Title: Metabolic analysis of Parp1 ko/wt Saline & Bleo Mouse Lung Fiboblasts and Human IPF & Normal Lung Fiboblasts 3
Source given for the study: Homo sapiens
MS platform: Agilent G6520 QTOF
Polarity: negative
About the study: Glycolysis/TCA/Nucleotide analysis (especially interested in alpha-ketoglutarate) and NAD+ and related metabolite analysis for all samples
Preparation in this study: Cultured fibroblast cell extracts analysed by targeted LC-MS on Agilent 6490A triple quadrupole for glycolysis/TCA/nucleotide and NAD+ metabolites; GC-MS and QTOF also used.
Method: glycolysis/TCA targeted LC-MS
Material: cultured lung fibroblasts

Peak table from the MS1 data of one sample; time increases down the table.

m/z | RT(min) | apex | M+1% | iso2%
335.058 | 3.87 | 1.0e3 | - | -
393.249 | 3.87 | 9.0e2 | - | -
92.927 | 3.87 | 8.4e2 | - | -
572.479 | 3.87 | 7.8e2 | - | -
253.086 | 3.89 | 9.2e2 | - | -
370.275 | 3.89 | 8.8e2 | - | -
336.296 | 3.91 | 1.5e3 | - | -
369.251 | 3.91 | 1.1e3 | - | -
377.087 | 3.91 | 8.9e2 | - | -
171.098 | 3.92 | 1.8e3 | - | -
323.293 | 3.92 | 1.1e3 | - | -
530.304 | 3.92 | 8.1e2 | - | -
240.065 | 3.92 | 7.9e2 | - | -
358.281 | 3.94 | 2.9e3 | - | -
386.243 | 3.94 | 1.5e3 | - | -
368.253 | 3.96 | 1.4e3 | - | -
138.020 | 3.96 | 8.9e2 | - | -
166.041 | 3.96 | 8.3e2 | - | -
791.547 | 3.96 | 8.1e2 | - | -
193.058 | 3.97 | 2.1e3 | - | -
299.255 | 3.97 | 1.3e3 | - | -
437.275 | 3.97 | 1.2e3 | - | -
293.178 | 3.97 | 1.1e3 | - | -
177.039 | 3.97 | 8.8e2 | - | -
305.020 | 3.99 | 1.2e3 | - | -
215.164 | 3.99 | 9.9e2 | - | -
272.054 | 3.99 | 9.3e2 | - | -
248.579 | 3.99 | 8.7e2 | - | -
131.030 | 3.99 | 7.6e2 | - | -
261.062 | 4.01 | 1.9e3 | - | -
101.023 | 4.01 | 1.3e3 | - | -
143.034 | 4.02 | 1.6e3 | - | -
407.257 | 4.02 | 9.9e2 | - | -
367.235 | 4.04 | 3.2e3 | - | -
721.324 | 4.04 | 2.2e3 | - | -
248.079 | 4.04 | 2.1e3 | - | -
342.242 | 4.04 | 1.6e3 | - | -
511.324 | 4.04 | 1.4e3 | - | -
218.032 | 4.06 | 1.4e3 | - | -
368.247 | 4.06 | 1.3e3 | - | -
235.178 | 4.06 | 1.3e3 | - | -
343.247 | 4.07 | 1.5e3 | - | -
349.273 | 4.07 | 9.3e2 | - | -
242.218 | 4.07 | 8.1e2 | - | -
187.097 | 4.07 | 7.7e2 | - | -
595.396 | 4.09 | 1.0e3 | - | -
71.013 | 4.11 | 1.3e3 | - | -
129.092 | 4.11 | 8.6e2 | - | -
320.246 | 4.11 | 8.0e2 | - | -
509.317 | 4.12 | 2.7e3 | 27 | -
722.328 | 4.12 | 9.8e2 | - | -
385.230 | 4.12 | 8.4e2 | - | -
131.034 | 4.12 | 8.1e2 | - | -
360.222 | 4.12 | 7.6e2 | - | -
485.305 | 4.14 | 1.8e3 | 33 | -
366.224 | 4.14 | 1.6e3 | - | -
299.258 | 4.14 | 1.6e3 | - | -
275.052 | 4.14 | 9.1e2 | - | -
209.076 | 4.14 | 8.3e2 | - | -
299.003 | 4.16 | 9.3e2 | - | -
297.151 | 4.17 | 1.1e3 | - | -
134.894 | 4.17 | 1.1e3 | - | -
319.235 | 4.19 | 2.7e3 | 28 | -
744.550 | 4.19 | 2.0e3 | - | -
794.536 | 4.19 | 1.9e3 | - | -
286.271 | 4.19 | 1.8e3 | - | -
378.236 | 4.19 | 1.4e3 | - | -
495.331 | 4.19 | 9.1e2 | - | -
358.241 | 4.21 | 1.7e3 | - | -
797.535 | 4.21 | 9.9e2 | - | -
367.356 | 4.21 | 8.4e2 | - | -
311.164 | 4.22 | 2.8e3 | - | -
150.933 | 4.27 | 1.3e3 | - | -
321.232 | 4.27 | 1.3e3 | - | -
298.998 | 4.27 | 9.8e2 | - | -
296.263 | 4.29 | 8.1e2 | - | -
121.063 | 4.30 | 3.0e3 | - | -
259.242 | 4.30 | 1.5e3 | - | -
858.976 | 4.30 | 9.2e2 | - | -
340.212 | 4.32 | 2.6e3 | - | -
462.314 | 4.32 | 2.2e3 | - | -
908.538 | 4.32 | 1.7e3 | - | -
171.102 | 4.32 | 1.1e3 | - | -
899.568 | 4.34 | 1.2e3 | - | -
897.565 | 4.34 | 1.0e3 | - | -
293.246 | 4.34 | 8.7e2 | - | -
265.149 | 4.35 | 1.0e3 | - | -
868.542 | 4.37 | 1.5e3 | - | -
907.532 | 4.39 | 2.6e3 | - | -
248.081 | 4.39 | 1.9e3 | - | -
767.536 | 4.39 | 9.6e2 | - | -
242.075 | 4.39 | 9.2e2 | - | -
459.295 | 4.40 | 3.1e3 | - | -
315.215 | 4.40 | 2.6e3 | - | -
895.556 | 4.40 | 9.9e2 | 55 | -
258.241 | 4.42 | 2.7e3 | - | -
199.006 | 4.42 | 2.5e3 | - | -
436.294 | 4.42 | 1.4e3 | 36 | -
85.029 | 4.42 | 1.3e3 | - | -
299.002 | 4.42 | 1.1e3 | - | -
291.216 | 4.42 | 1.1e3 | - | -
218.028 | 4.42 | 8.1e2 | - | -
790.556 | 4.42 | 7.9e2 | - | -
867.538 | 4.44 | 3.0e3 | - | -
271.231 | 4.44 | 2.6e3 | - | -
843.536 | 4.44 | 2.5e3 | 53 | -
299.258 | 4.44 | 1.8e3 | - | -
375.220 | 4.44 | 1.7e3 | 40 | -
353.219 | 4.44 | 9.4e2 | - | -
134.046 | 4.44 | 8.8e2 | - | -
879.501 | 4.44 | 8.6e2 | - | -
340.990 | 4.44 | 8.1e2 | - | -
337.231 | 4.45 | 1.9e3 | - | -
241.071 | 4.45 | 1.1e3 | - | -
377.082 | 4.47 | 2.1e3 | - | -
890.581 | 4.47 | 8.7e2 | - | -
291.210 | 4.49 | 1.5e3 | - | -
460.299 | 4.49 | 1.1e3 | - | -
1036.064 | 4.49 | 9.9e2 | - | -
467.301 | 4.49 | 9.3e2 | - | -
968.998 | 4.49 | 8.1e2 | - | -
1177.237 | 4.50 | 1.5e3 | 31 | -
481.316 | 4.50 | 1.4e3 | - | -
890.567 | 4.50 | 9.1e2 | - | -
298.999 | 4.50 | 8.9e2 | - | -
317.217 | 4.52 | 2.3e3 | 31 | -
315.210 | 4.52 | 2.1e3 | - | -
265.215 | 4.52 | 9.7e2 | - | -
291.206 | 4.55 | 9.5e2 | - | -
363.217 | 4.55 | 7.5e2 | - | -
275.200 | 4.57 | 3.1e3 | - | -
339.218 | 4.57 | 1.9e3 | - | -
349.205 | 4.57 | 1.8e3 | - | -
831.500 | 4.57 | 1.1e3 | - | -
297.246 | 4.59 | 2.7e3 | - | -
223.027 | 4.59 | 1.5e3 | - | -
433.282 | 4.59 | 1.3e3 | - | -
858.971 | 4.59 | 1.0e3 | - | -
276.204 | 4.59 | 1.0e3 | - | -
150.934 | 4.59 | 1.0e3 | - | -
189.005 | 4.59 | 9.0e2 | - | -
293.182 | 4.60 | 1.9e3 | - | -
189.008 | 4.60 | 8.1e2 | - | -
275.055 | 4.60 | 7.7e2 | - | -
265.146 | 4.62 | 1.0e3 | - | -
984.996 | 4.62 | 8.9e2 | - | -
808.504 | 4.64 | 1.1e3 | - | -
275.051 | 4.64 | 9.3e2 | - | -
212.085 | 4.64 | 9.3e2 | - | -
151.053 | 4.65 | 2.3e3 | - | -
305.019 | 4.65 | 1.3e3 | - | -
399.250 | 4.65 | 1.2e3 | - | -
383.230 | 4.65 | 1.0e3 | - | -
380.210 | 4.65 | 9.3e2 | - | -
347.013 | 4.65 | 8.3e2 | - | -
559.301 | 4.67 | 2.3e3 | 29 | -
379.211 | 4.67 | 2.0e3 | - | -
166.031 | 4.67 | 1.7e3 | - | -
293.188 | 4.67 | 1.7e3 | - | -
295.233 | 4.67 | 1.3e3 | - | -
399.255 | 4.67 | 1.2e3 | - | -
311.289 | 4.67 | 9.0e2 | - | -
795.520 | 4.67 | 8.1e2 | - | -
128.068 | 4.67 | 7.9e2 | - | -
239.200 | 4.69 | 2.7e3 | - | -
884.005 | 4.69 | 1.2e3 | - | -
235.177 | 4.69 | 1.0e3 | - | -
249.032 | 4.69 | 1.0e3 | - | -
132.091 | 4.69 | 9.2e2 | - | -
809.509 | 4.69 | 9.0e2 | - | -
807.500 | 4.70 | 2.5e3 | - | -
252.204 | 4.70 | 1.3e3 | - | -
250.187 | 4.72 | 8.5e2 | - | -
809.517 | 4.72 | 8.4e2 | - | -
285.100 | 4.74 | 2.9e3 | - | -
181.067 | 4.74 | 8.7e2 | - | -
195.137 | 4.74 | 8.6e2 | - | -
239.124 | 4.75 | 2.6e3 | - | -
313.076 | 4.75 | 1.3e3 | - | -
332.263 | 4.75 | 8.1e2 | - | -
328.236 | 4.77 | 3.1e3 | - | -
247.170 | 4.79 | 1.2e3 | - | -
261.057 | 4.80 | 2.0e3 | - | -
381.213 | 4.80 | 1.6e3 | - | -
323.188 | 4.80 | 1.2e3 | - | -
293.192 | 4.80 | 1.2e3 | - | -
151.052 | 4.82 | 3.0e3 | - | -
897.019 | 4.82 | 1.6e3 | - | -
171.100 | 4.82 | 1.1e3 | - | -
785.978 | 4.82 | 1.0e3 | - | -
387.011 | 4.82 | 8.4e2 | - | -
226.187 | 4.84 | 1.6e3 | - | -
299.003 | 4.84 | 9.2e2 | - | -
533.284 | 4.85 | 2.2e3 | 30 | -
193.054 | 4.85 | 2.0e3 | - | -
265.146 | 4.85 | 1.2e3 | - | -
158.125 | 4.85 | 7.7e2 | - | -
208.105 | 4.87 | 1.7e3 | - | -
151.046 | 4.87 | 9.2e2 | - | -
211.169 | 4.87 | 8.7e2 | - | -
347.008 | 4.87 | 8.0e2 | - | -
310.134 | 4.88 | 2.0e3 | - | -
114.028 | 4.88 | 9.9e2 | - | -
303.389 | 4.88 | 8.7e2 | - | -
497.286 | 4.90 | 8.1e2 | - | -
359.220 | 4.92 | 1.4e3 | - | -
214.188 | 4.92 | 1.0e3 | - | -
723.504 | 4.92 | 9.7e2 | - | -
248.582 | 4.92 | 8.9e2 | - | -
358.212 | 4.93 | 1.4e3 | - | -
306.252 | 4.95 | 1.1e3 | - | -
235.178 | 4.95 | 1.1e3 | - | -
181.065 | 4.95 | 1.0e3 | - | -
809.513 | 4.97 | 8.4e2 | - | -
223.169 | 4.98 | 3.0e3 | 23 | -
529.255 | 4.98 | 3.0e3 | - | -
335.227 | 4.98 | 2.3e3 | - | -
530.265 | 4.98 | 9.3e2 | - | -
209.067 | 4.98 | 8.7e2 | - | -
353.190 | 5.00 | 1.9e3 | - | -
167.107 | 5.00 | 1.7e3 | - | -
216.035 | 5.00 | 1.2e3 | - | -
313.219 | 5.00 | 1.1e3 | - | -
275.054 | 5.00 | 1.1e3 | - | -
349.000 | 5.00 | 9.1e2 | - | -
221.152 | 5.00 | 8.3e2 | - | -
223.024 | 5.02 | 1.6e3 | - | -
176.988 | 5.02 | 1.3e3 | - | -
267.221 | 5.02 | 1.1e3 | - | -
728.559 | 5.02 | 8.5e2 | - | -
225.074 | 5.02 | 8.4e2 | - | -
307.234 | 5.03 | 2.6e3 | - | -
541.229 | 5.03 | 8.5e2 | - | -
187.007 | 5.03 | 8.0e2 | - | -
211.167 | 5.05 | 1.1e3 | - | -
298.998 | 5.05 | 1.0e3 | - | -
118.971 | 5.05 | 7.6e2 | - | -
190.983 | 5.07 | 1.9e3 | - | -
242.175 | 5.07 | 1.4e3 | - | -
316.115 | 5.07 | 7.8e2 | - | -
335.224 | 5.08 | 2.9e3 | - | -
265.148 | 5.08 | 1.2e3 | - | -
189.109 | 5.08 | 9.8e2 | - | -
1040.326 | 5.08 | 8.0e2 | - | -
215.165 | 5.10 | 1.1e3 | - | -
505.257 | 5.10 | 1.1e3 | - | -
298.246 | 5.12 | 8.1e2 | - | -
151.044 | 5.12 | 7.7e2 | - | -
243.064 | 5.13 | 1.4e3 | - | -
379.239 | 5.13 | 1.1e3 | - | -
177.039 | 5.13 | 9.8e2 | - | -
793.521 | 5.13 | 9.2e2 | - | -
337.236 | 5.15 | 1.1e3 | - | -
375.217 | 5.15 | 9.4e2 | - | -
299.002 | 5.17 | 1.1e3 | - | -
377.228 | 5.17 | 1.0e3 | - | -
264.057 | 5.17 | 1.0e3 | - | -
313.079 | 5.17 | 8.3e2 | - | -
200.173 | 5.18 | 3.0e3 | - | -
237.149 | 5.18 | 1.8e3 | - | -
121.033 | 5.18 | 1.8e3 | - | -
176.989 | 5.18 | 9.8e2 | - | -
331.205 | 5.20 | 2.9e3 | - | -
287.001 | 5.20 | 1.4e3 | - | -
150.935 | 5.20 | 9.3e2 | - | -
310.128 | 5.22 | 2.1e3 | - | -
239.164 | 5.22 | 1.8e3 | - | -
112.985 | 5.22 | 1.5e3 | - | -
285.260 | 5.22 | 9.1e2 | - | -
228.079 | 5.23 | 1.4e3 | - | -
245.142 | 5.23 | 9.3e2 | - | -
768.530 | 5.23 | 8.7e2 | - | -
116.928 | 5.23 | 7.7e2 | - | -
201.030 | 5.25 | 1.5e3 | - | -
150.042 | 5.25 | 8.8e2 | - | -
89.023 | 5.25 | 8.7e2 | - | -
341.104 | 5.25 | 7.8e2 | - | -
165.041 | 5.25 | 7.6e2 | - | -
138.019 | 5.27 | 1.3e3 | - | -
169.004 | 5.27 | 9.0e2 | - | -
229.180 | 5.27 | 7.9e2 | - | -
336.224 | 5.27 | 7.8e2 | - | -
151.052 | 5.28 | 1.9e3 | - | -
239.159 | 5.28 | 1.7e3 | - | -
305.017 | 5.28 | 1.4e3 | - | -
472.178 | 5.28 | 1.3e3 | 30 | -
378.087 | 5.28 | 1.3e3 | - | -
177.037 | 5.28 | 9.6e2 | - | -
197.154 | 5.30 | 1.9e3 | - | -
298.997 | 5.30 | 1.1e3 | - | -
333.204 | 5.32 | 1.4e3 | - | -
204.982 | 5.32 | 1.0e3 | - | -
152.041 | 5.33 | 9.8e2 | - | -
380.085 | 5.33 | 8.6e2 | - | -
237.013 | 5.33 | 7.8e2 | - | -
275.054 | 5.33 | 7.8e2 | - | -
297.148 | 5.35 | 1.2e3 | - | -
248.578 | 5.35 | 9.0e2 | - | -
375.215 | 5.35 | 8.2e2 | - | -
177.043 | 5.37 | 9.3e2 | - | -
218.033 | 5.37 | 8.2e2 | - | -
331.204 | 5.38 | 1.7e3 | - | -
379.238 | 5.38 | 1.1e3 | - | -
357.194 | 5.38 | 8.0e2 | - | -
769.519 | 5.38 | 7.7e2 | - | -
222.133 | 5.40 | 1.9e3 | - | -
299.254 | 5.40 | 1.8e3 | - | -
188.020 | 5.40 | 1.5e3 | - | -
269.139 | 5.40 | 1.1e3 | - | -
630.385 | 5.40 | 9.3e2 | - | -
858.969 | 5.40 | 7.8e2 | - | -
347.006 | 5.42 | 1.0e3 | - | -
321.235 | 5.42 | 9.4e2 | - | -
361.236 | 5.42 | 8.9e2 | - | -
271.226 | 5.43 | 1.9e3 | - | -
228.200 | 5.43 | 1.5e3 | - | -
215.163 | 5.43 | 1.5e3 | - | -
239.163 | 5.43 | 1.5e3 | - | -
311.290 | 5.43 | 1.4e3 | - | -
225.173 | 5.43 | 1.4e3 | - | -
1092.138 | 5.43 | 1.4e3 | - | -
1163.190 | 5.43 | 1.2e3 | - | -
345.004 | 5.43 | 1.1e3 | - | -
858.980 | 5.43 | 1.1e3 | - | -
725.528 | 5.43 | 9.9e2 | - | -
1022.052 | 5.43 | 8.2e2 | - | -
723.510 | 5.43 | 7.9e2 | - | -
120.137 | 5.43 | 7.7e2 | - | -
125.019 | 5.45 | 3.2e3 | - | -
85.027 | 5.45 | 3.1e3 | - | -
924.045 | 5.45 | 2.9e3 | - | -
952.019 | 5.45 | 2.8e3 | - | -
677.975 | 5.45 | 2.7e3 | - | -
503.965 | 5.45 | 2.6e3 | - | -
882.996 | 5.45 | 2.5e3 | - | -
715.973 | 5.45 | 2.5e3 | - | -
1174.217 | 5.45 | 2.3e3 | - | -
83.011 | 5.45 | 2.2e3 | - | -
204.971 | 5.45 | 2.2e3 | - | -
265.148 | 5.45 | 2.2e3 | - | -
789.990 | 5.45 | 2.1e3 | - | -
881.997 | 5.45 | 2.1e3 | - | -
228.161 | 5.45 | 2.1e3 | - | -
177.091 | 5.45 | 2.1e3 | - | -
1010.019 | 5.45 | 2.0e3 | - | -
267.231 | 5.45 | 2.0e3 | - | -
1148.202 | 5.45 | 2.0e3 | - | -
591.982 | 5.45 | 1.9e3 | - | -
311.295 | 5.45 | 1.9e3 | - | -
962.995 | 5.45 | 1.9e3 | - | -
1031.982 | 5.45 | 1.9e3 | - | -
840.008 | 5.45 | 1.8e3 | - | -
303.003 | 5.45 | 1.8e3 | - | -
628.000 | 5.45 | 1.8e3 | - | -
1186.145 | 5.45 | 1.7e3 | - | -
384.996 | 5.45 | 1.7e3 | - | -
245.918 | 5.45 | 1.6e3 | - | -
909.995 | 5.45 | 1.6e3 | - | -
171.101 | 5.45 | 1.5e3 | - | -
1162.215 | 5.45 | 1.5e3 | - | -
989.011 | 5.45 | 1.5e3 | - | -
1090.035 | 5.45 | 1.5e3 | - | -
342.989 | 5.45 | 1.4e3 | - | -
1015.987 | 5.45 | 1.4e3 | - | -
127.008 | 5.45 | 1.4e3 | - | -
889.008 | 5.45 | 1.4e3 | - | -
938.988 | 5.45 | 1.4e3 | - | -
139.036 | 5.45 | 1.3e3 | - | -
149.096 | 5.45 | 1.3e3 | - | -
195.023 | 5.45 | 1.3e3 | - | -
187.096 | 5.45 | 1.2e3 | - | -
709.946 | 5.45 | 1.2e3 | - | -
625.965 | 5.45 | 1.2e3 | - | -
317.117 | 5.45 | 1.2e3 | - | -
233.154 | 5.45 | 1.2e3 | - | -
994.027 | 5.45 | 1.1e3 | - | -
1005.004 | 5.45 | 1.1e3 | - | -
781.999 | 5.45 | 1.0e3 | - | -
365.261 | 5.45 | 9.7e2 | - | -
187.131 | 5.45 | 9.0e2 | - | -
142.019 | 5.45 | 8.3e2 | - | -
283.415 | 5.45 | 8.2e2 | - | -
152.929 | 5.46 | 2.5e3 | - | -
183.006 | 5.46 | 2.1e3 | - | -
223.021 | 5.46 | 1.3e3 | - | -
99.006 | 5.46 | 9.7e2 | - | -
682.590 | 5.48 | 1.5e3 | - | -
337.233 | 5.48 | 9.4e2 | - | -
466.218 | 5.48 | 9.3e2 | - | -
377.231 | 5.48 | 8.9e2 | - | -
684.600 | 5.50 | 1.4e3 | 50 | -
248.583 | 5.50 | 9.5e2 | - | -
379.082 | 5.51 | 3.3e3 | - | -
181.060 | 5.51 | 1.6e3 | - | -
472.174 | 5.51 | 1.4e3 | - | -
301.214 | 5.51 | 1.2e3 | - | -
135.007 | 5.51 | 9.8e2 | - | -
286.101 | 5.51 | 9.0e2 | - | -
479.227 | 5.51 | 8.0e2 | - | -
488.248 | 5.53 | 2.1e3 | - | -
